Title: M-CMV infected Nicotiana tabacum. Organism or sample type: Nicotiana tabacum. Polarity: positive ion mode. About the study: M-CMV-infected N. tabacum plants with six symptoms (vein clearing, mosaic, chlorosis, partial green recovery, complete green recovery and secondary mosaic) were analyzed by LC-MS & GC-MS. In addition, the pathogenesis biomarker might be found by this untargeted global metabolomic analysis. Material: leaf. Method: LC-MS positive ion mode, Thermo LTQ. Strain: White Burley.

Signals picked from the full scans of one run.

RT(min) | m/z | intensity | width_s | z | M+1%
4.66 | 464.0 | 2.2e4 | 4 | - | -
4.66 | 588.8 | 2.2e4 | 3 | - | -
4.66 | 418.3 | 2.1e4 | 4 | - | -
4.67 | 337.3 | 9.6e4 | 2 | 1 | 36
4.67 | 643.8 | 3.7e4 | 3 | - | -
4.67 | 284.3 | 2.8e4 | 4 | - | -
4.67 | 650.1 | 2.6e4 | 3 | 1 | 65
4.67 | 673.2 | 2.5e4 | 2 | 1 | 53
4.67 | 636.1 | 2.5e4 | 3 | - | -
4.67 | 669.6 | 2.1e4 | 10 | - | -
4.68 | 269.3 | 9.9e4 | 2 | 1 | 24
4.68 | 300.3 | 3.7e4 | 3 | - | -
4.68 | 335.3 | 3.4e4 | 2 | - | -
4.68 | 329.3 | 3.2e4 | 3 | - | -
4.68 | 358.2 | 3.0e4 | 5 | - | -
4.68 | 646.2 | 3.0e4 | 4 | - | -
4.68 | 312.5 | 2.9e4 | 3 | - | -
4.68 | 817.5 | 2.4e4 | 2 | - | -
4.68 | 649.4 | 2.4e4 | 2 | - | -
4.68 | 285.2 | 2.3e4 | 6 | - | -
4.68 | 179.3 | 2.2e4 | 5 | - | -
4.68 | 505.4 | 2.1e4 | 7 | - | -
4.68 | 642.6 | 2.1e4 | 5 | - | -
4.68 | 105.2 | 5.6e4 | 8 | - | -
4.68 | 426.4 | 3.7e4 | 3 | - | -
4.68 | 267.3 | 3.1e4 | 3 | - | -
4.68 | 880.0 | 3.0e4 | 3 | - | -
4.68 | 793.7 | 2.4e4 | 6 | 1 | 80
4.69 | 466.1 | 8.7e4 | 2 | 1 | 42
4.69 | 436.2 | 8.7e4 | 2 | - | -
4.69 | 344.2 | 5.9e4 | 8 | - | -
4.69 | 441.4 | 5.0e4 | 4 | - | -
4.69 | 295.4 | 4.5e4 | 5 | - | -
4.69 | 471.4 | 4.3e4 | 2 | - | -
4.69 | 86.3 | 4.3e4 | 5 | - | -
4.69 | 626.3 | 4.0e4 | 4 | 1 | 50
4.69 | 472.5 | 2.5e4 | 4 | - | -
4.69 | 189.1 | 2.2e4 | 3 | - | -
4.69 | 411.4 | 2.2e4 | 6 | - | -
4.70 | 363.4 | 2.8e4 | 4 | - | -
4.71 | 389.3 | 4.6e4 | 3 | - | -
4.71 | 734.4 | 2.5e4 | 6 | - | -
4.71 | 174.1 | 2.1e4 | 6 | - | -
4.71 | 235.1 | 8.4e4 | 2 | - | -
4.71 | 479.4 | 6.9e4 | 2 | 1 | 30
4.71 | 236.1 | 5.0e4 | 3 | - | -
4.71 | 292.3 | 4.4e4 | 3 | - | -
4.71 | 474.0 | 4.1e4 | 4 | - | -
4.71 | 345.3 | 2.5e4 | 9 | - | -
4.72 | 240.0 | 4.0e4 | 2 | - | -
4.72 | 245.2 | 3.7e4 | 2 | - | -
4.72 | 437.3 | 2.7e4 | 6 | - | -
4.73 | 400.5 | 1.1e5 | 2 | 1 | 36
4.73 | 280.2 | 7.7e4 | 8 | - | -
4.73 | 239.2 | 3.4e4 | 3 | - | -
4.73 | 515.9 | 2.6e4 | 2 | - | -
4.74 | 234.2 | 6.9e4 | 3 | - | -
4.74 | 339.4 | 4.6e4 | 2 | - | -
4.74 | 688.2 | 3.1e4 | 3 | - | -
4.74 | 539.4 | 2.5e4 | 4 | - | -
4.74 | 540.2 | 7.6e4 | 3 | 1 | 34
4.74 | 545.6 | 6.7e4 | 2 | 1 | 38
4.74 | 593.5 | 3.3e4 | 2 | - | -
4.74 | 687.4 | 2.7e4 | 5 | - | -
4.74 | 671.7 | 2.4e4 | 7 | - | -
4.75 | 588.2 | 7.0e4 | 2 | - | -
4.75 | 325.1 | 4.8e4 | 2 | - | -
4.75 | 452.3 | 3.2e4 | 4 | - | -
4.75 | 587.6 | 3.1e4 | 2 | - | -
4.75 | 590.3 | 2.8e4 | 5 | - | -
4.75 | 405.4 | 2.1e4 | 7 | - | -
4.76 | 434.5 | 4.1e4 | 2 | 1 | 39
4.76 | 826.8 | 3.5e4 | 3 | - | -
4.76 | 832.8 | 3.3e4 | 3 | - | -
4.76 | 849.5 | 2.2e4 | 4 | - | -
4.76 | 451.8 | 2.1e4 | 5 | - | -
4.76 | 221.2 | 8.7e4 | 2 | 1 | 22
4.76 | 457.5 | 7.8e4 | 3 | 1 | 22
4.76 | 86.4 | 5.7e4 | 3 | - | -
4.76 | 820.7 | 4.4e4 | 2 | - | -
4.76 | 206.2 | 3.1e4 | 11 | - | -
4.76 | 446.5 | 2.4e4 | 5 | - | -
4.76 | 447.5 | 2.4e4 | 2 | - | -
4.76 | 474.3 | 2.2e4 | 8 | - | -
4.76 | 816.5 | 2.2e4 | 3 | - | -
4.77 | 804.8 | 8.8e4 | 3 | - | -
4.78 | 566.6 | 3.7e4 | 2 | - | -
4.78 | 567.5 | 2.4e4 | 3 | - | -
4.78 | 565.6 | 2.2e4 | 2 | - | -
4.78 | 883.6 | 2.1e4 | 5 | - | -
4.79 | 473.8 | 4.0e4 | 2 | - | -
4.79 | 788.5 | 2.5e4 | 3 | 1 | 71
4.79 | 686.2 | 2.4e4 | 4 | - | -
4.79 | 903.8 | 2.3e4 | 3 | - | -
4.79 | 570.6 | 2.3e4 | 3 | - | -
4.79 | 201.1 | 7.0e4 | 2 | - | -
4.79 | 427.4 | 5.5e4 | 2 | - | -
4.79 | 822.6 | 5.0e4 | 5 | - | -
4.79 | 749.1 | 4.2e4 | 2 | 1 | 68
4.79 | 820.0 | 2.6e4 | 4 | - | -
4.79 | 569.6 | 2.4e4 | 3 | - | -
4.79 | 685.9 | 2.2e4 | 3 | - | -
4.80 | 350.7 | 7.7e4 | 1 | - | -
4.80 | 631.5 | 4.1e4 | 2 | - | -
4.80 | 929.5 | 4.0e4 | 2 | - | -
4.80 | 626.2 | 3.8e4 | 2 | - | -
4.80 | 489.2 | 3.2e4 | 2 | - | -
4.80 | 748.6 | 3.1e4 | 6 | - | -
4.80 | 744.6 | 2.5e4 | 2 | - | -
4.80 | 691.7 | 2.3e4 | 5 | - | -
4.80 | 746.8 | 2.1e4 | 3 | - | -
4.80 | 745.6 | 2.1e4 | 5 | - | -
4.80 | 613.1 | 2.1e4 | 7 | - | -
4.81 | 852.2 | 3.4e4 | 1 | 1 | 58
4.81 | 873.5 | 3.4e4 | 2 | 1 | 60
4.81 | 891.5 | 2.7e4 | 5 | 1 | 68
4.81 | 913.6 | 2.2e4 | 5 | - | -
4.81 | 850.8 | 2.9e4 | 6 | - | -
4.81 | 355.4 | 2.4e4 | 1 | - | -
4.82 | 678.0 | 1.1e5 | 3 | - | -
4.82 | 657.1 | 4.5e4 | 2 | - | -
4.82 | 385.4 | 3.5e4 | 2 | - | -
4.82 | 384.5 | 3.0e4 | 2 | - | -
4.82 | 721.4 | 2.7e4 | 2 | - | -
4.82 | 762.8 | 2.3e4 | 4 | - | -
4.82 | 735.4 | 2.2e4 | 1 | - | -
4.83 | 293.2 | 1.1e5 | 2 | 1 | 20
4.83 | 701.3 | 9.7e4 | 2 | 1 | 36
4.83 | 675.9 | 7.4e4 | 2 | 1 | 36
4.83 | 227.2 | 7.2e4 | 2 | - | -
4.83 | 214.2 | 7.0e4 | 2 | 1 | 24
4.83 | 310.6 | 6.3e4 | 3 | - | -
4.83 | 710.2 | 5.4e4 | 3 | 1 | 48
4.83 | 688.7 | 5.0e4 | 1 | - | -
4.83 | 695.7 | 4.4e4 | 2 | - | -
4.83 | 670.8 | 3.7e4 | 3 | - | -
4.83 | 689.6 | 3.6e4 | 2 | - | -
4.83 | 657.5 | 3.6e4 | 4 | - | -
4.83 | 406.5 | 2.9e4 | 2 | - | -
4.83 | 720.7 | 2.9e4 | 3 | - | -
4.83 | 373.4 | 2.8e4 | 4 | - | -
4.83 | 272.3 | 2.8e4 | 4 | - | -
4.83 | 413.2 | 2.4e4 | 7 | - | -
4.83 | 666.4 | 2.2e4 | 2 | - | -
4.83 | 322.2 | 2.1e4 | 4 | - | -
4.84 | 316.4 | 3.8e4 | 2 | - | -
4.84 | 413.9 | 3.7e4 | 2 | - | -
4.84 | 419.4 | 1.0e5 | 2 | 1 | 31
4.84 | 240.2 | 7.3e4 | 2 | - | -
4.84 | 397.2 | 6.3e4 | 2 | - | -
4.84 | 845.8 | 4.1e4 | 3 | - | -
4.84 | 926.7 | 3.1e4 | 9 | 1 | 65
4.84 | 823.5 | 2.4e4 | 11 | - | -
4.84 | 907.1 | 2.2e4 | 7 | - | -
4.85 | 593.7 | 4.4e4 | 3 | - | -
4.85 | 594.5 | 3.8e4 | 3 | - | -
4.85 | 408.4 | 2.6e4 | 5 | - | -
4.85 | 674.6 | 2.4e4 | 5 | - | -
4.85 | 299.3 | 2.3e4 | 4 | - | -
4.85 | 490.3 | 2.3e4 | 4 | - | -
4.86 | 428.5 | 4.7e4 | 3 | - | -
4.86 | 341.5 | 3.5e4 | 5 | - | -
4.86 | 94.2 | 3.5e4 | 19 | - | -
4.86 | 235.2 | 3.4e4 | 3 | - | -
4.86 | 685.6 | 3.0e4 | 2 | - | -
4.86 | 736.4 | 2.9e4 | 3 | - | -
4.86 | 122.1 | 2.7e4 | 12 | - | -
4.86 | 879.9 | 2.6e4 | 2 | - | -
4.86 | 521.1 | 2.6e4 | 3 | - | -
4.86 | 522.3 | 2.0e4 | 7 | - | -
4.86 | 507.5 | 7.4e4 | 2 | - | -
4.86 | 464.2 | 7.2e4 | 3 | - | -
4.86 | 508.5 | 4.1e4 | 7 | - | -
4.86 | 691.6 | 2.7e4 | 3 | - | -
4.86 | 539.5 | 2.4e4 | 4 | - | -
4.86 | 459.6 | 2.2e4 | 4 | - | -
4.86 | 429.5 | 2.2e4 | 2 | - | -
4.86 | 538.3 | 2.2e4 | 3 | - | -
4.87 | 342.1 | 5.2e4 | 3 | - | -
4.87 | 295.9 | 3.7e4 | 7 | - | -
4.87 | 648.2 | 3.0e4 | 2 | - | -
4.87 | 910.8 | 2.2e4 | 4 | - | -
4.87 | 454.3 | 2.2e4 | 8 | - | -
4.87 | 560.5 | 2.1e4 | 3 | - | -
4.87 | 562.3 | 2.0e4 | 2 | - | -
4.87 | 413.5 | 2.0e4 | 13 | - | -
4.88 | 450.2 | 1.1e5 | 3 | 1 | 29
4.88 | 455.4 | 6.4e4 | 2 | 1 | 24
4.88 | 445.3 | 4.8e4 | 2 | - | -
4.88 | 540.3 | 3.5e4 | 2 | - | -
4.88 | 282.3 | 9.5e4 | 2 | 1 | 20
4.88 | 377.4 | 6.6e4 | 2 | 1 | 32
4.88 | 444.6 | 2.9e4 | 4 | - | -
4.89 | 812.8 | 2.9e4 | 4 | - | -
4.89 | 250.3 | 2.5e4 | 4 | - | -
4.89 | 570.6 | 2.2e4 | 4 | - | -
4.89 | 373.3 | 2.2e4 | 7 | - | -
4.89 | 609.8 | 2.2e4 | 6 | - | -
4.89 | 367.4 | 2.1e4 | 10 | - | -
4.90 | 726.3 | 4.7e4 | 4 | - | -
